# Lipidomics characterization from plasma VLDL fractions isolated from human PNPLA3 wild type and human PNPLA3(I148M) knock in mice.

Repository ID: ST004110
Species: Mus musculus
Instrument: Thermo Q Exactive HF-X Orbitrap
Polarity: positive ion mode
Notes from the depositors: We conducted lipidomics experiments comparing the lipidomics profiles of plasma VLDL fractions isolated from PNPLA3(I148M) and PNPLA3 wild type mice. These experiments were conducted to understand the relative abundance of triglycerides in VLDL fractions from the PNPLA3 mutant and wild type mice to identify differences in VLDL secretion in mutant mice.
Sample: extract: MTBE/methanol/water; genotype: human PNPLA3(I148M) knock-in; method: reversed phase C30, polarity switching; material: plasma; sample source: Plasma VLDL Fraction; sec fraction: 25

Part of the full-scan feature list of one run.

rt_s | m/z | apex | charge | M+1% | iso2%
1338 | 481.4436 | 2.5e5 | - | - | -
1338 | 593.5692 | 2.5e5 | - | - | -
1338 | 262.0504 | 2.5e5 | - | - | -
1338 | 466.4050 | 2.4e5 | - | - | -
1338 | 494.4766 | 2.4e5 | - | - | -
1338 | 340.3324 | 2.3e5 | - | - | -
1338 | 701.5827 | 2.3e5 | - | - | -
1338 | 201.0757 | 2.2e5 | - | - | -
1338 | 496.3849 | 2.0e5 | - | - | -
1338 | 208.1697 | 1.9e5 | - | - | -
1338 | 201.1235 | 1.6e5 | - | - | -
1338 | 201.1641 | 7.2e5 | - | - | -
1338 | 224.9390 | 4.6e5 | - | - | -
1338 | 313.2883 | 4.4e5 | - | - | -
1338 | 509.4748 | 4.4e5 | - | - | -
1338 | 713.6565 | 3.9e5 | - | - | -
1338 | 344.2281 | 3.9e5 | - | - | -
1338 | 285.2575 | 3.9e5 | - | - | -
1338 | 299.2735 | 3.8e5 | - | - | -
1338 | 272.9698 | 3.5e5 | - | - | -
1338 | 221.2264 | 3.5e5 | - | - | -
1338 | 371.3154 | 3.4e5 | - | - | -
1338 | 667.6885 | 3.3e5 | - | - | -
1338 | 446.3424 | 3.2e5 | - | - | -
1338 | 617.6345 | 3.0e5 | - | - | -
1338 | 248.1242 | 2.4e5 | - | - | -
1338 | 263.1492 | 2.4e5 | - | - | -
1338 | 269.1607 | 2.1e5 | - | - | -
1338 | 1000.9027 | 2.1e5 | - | - | -
1338 | 230.1241 | 2.1e5 | - | - | -
1338 | 310.3105 | 2.0e5 | - | - | -
1338 | 267.2067 | 1.8e5 | - | - | -
1339 | 261.2575 | 6.6e5 | - | - | -
1339 | 245.2265 | 4.3e5 | - | - | -
1339 | 350.2980 | 4.0e5 | - | - | -
1339 | 244.1657 | 3.6e5 | - | - | -
1339 | 537.5059 | 3.6e5 | - | - | -
1339 | 703.6896 | 2.8e5 | - | - | -
1339 | 561.5722 | 2.7e5 | - | - | -
1339 | 722.6454 | 2.6e5 | - | - | -
1339 | 207.2108 | 2.5e5 | - | - | -
1339 | 499.4043 | 2.5e5 | - | - | -
1339 | 279.1585 | 2.5e5 | - | - | -
1339 | 284.2949 | 2.4e5 | - | - | -
1339 | 945.8681 | 2.4e5 | - | - | -
1339 | 716.6320 | 2.4e5 | - | - | -
1339 | 327.3024 | 2.4e5 | - | - | -
1339 | 211.1693 | 2.2e5 | - | - | -
1339 | 291.2538 | 2.1e5 | - | - | -
1339 | 214.1802 | 2.1e5 | - | - | -
1339 | 240.1078 | 2.0e5 | - | - | -
1340 | 332.1491 | 3.2e5 | - | - | -
1340 | 577.5698 | 2.7e5 | - | - | -
1340 | 360.1807 | 2.7e5 | - | - | -
1340 | 211.0966 | 2.6e5 | - | - | -
1340 | 327.0081 | 2.5e5 | - | - | -
1340 | 256.2271 | 2.3e5 | - | - | -
1340 | 685.5896 | 2.3e5 | - | - | -
1340 | 329.2450 | 2.2e5 | - | - | -
1341 | 261.2424 | 4.9e5 | - | - | -
1341 | 271.2267 | 4.8e5 | - | - | -
1341 | 222.1713 | 2.9e5 | - | - | -
1342 | 940.8697 | 4.3e5 | - | - | -
1342 | 745.7556 | 2.9e5 | - | - | -
1342 | 408.3324 | 2.3e5 | - | - | -
1342 | 345.1885 | 2.0e5 | - | - | -
1342 | 265.2022 | 1.7e5 | - | - | -
1342 | 1072.9435 | 1.5e5 | - | - | -
1343 | 866.8181 | 6.1e5 | 1 | 67 | -
1343 | 938.8559 | 2.7e5 | - | - | -
1343 | 537.5254 | 2.5e5 | - | - | -
1343 | 381.3405 | 2.0e5 | - | - | -
1343 | 217.1199 | 1.5e5 | - | - | -
1343 | 522.5089 | 1.4e5 | - | - | -
1344 | 982.8794 | 2.1e5 | - | - | -
1345 | 867.7785 | 3.3e5 | - | - | -
1345 | 244.1405 | 1.7e5 | - | - | -
1345 | 565.5571 | 1.9e5 | - | - | -
1346 | 990.8870 | 4.3e5 | 1 | 56 | -
1346 | 938.0098 | 2.4e5 | - | - | -
1346 | 726.6117 | 2.1e5 | - | - | -
1346 | 308.2432 | 1.8e5 | - | - | -
1346 | 658.5108 | 1.7e5 | - | - | -
1346 | 302.2336 | 1.6e5 | - | - | -
1346 | 743.6783 | 1.6e5 | - | - | -
1347 | 745.6571 | 7.1e5 | - | - | -
1347 | 751.5183 | 5.4e5 | - | - | -
1347 | 573.9010 | 3.4e5 | - | - | -
1347 | 717.6142 | 3.0e5 | - | - | -
1347 | 365.1361 | 2.9e5 | - | - | -
1347 | 283.2244 | 2.7e5 | - | - | -
1347 | 1022.1046 | 2.5e5 | - | - | -
1347 | 875.7553 | 2.4e5 | 1 | 69 | -
1347 | 725.6882 | 2.4e5 | - | - | -
1347 | 730.6588 | 1.7e5 | - | - | -
1347 | 909.9774 | 1.6e5 | - | - | -
1347 | 311.1448 | 1.5e5 | - | - | -
1348 | 685.4365 | 2.7e5 | - | - | -
1348 | 432.2385 | 1.8e5 | - | - | -
1348 | 778.7839 | 1.7e5 | - | - | -
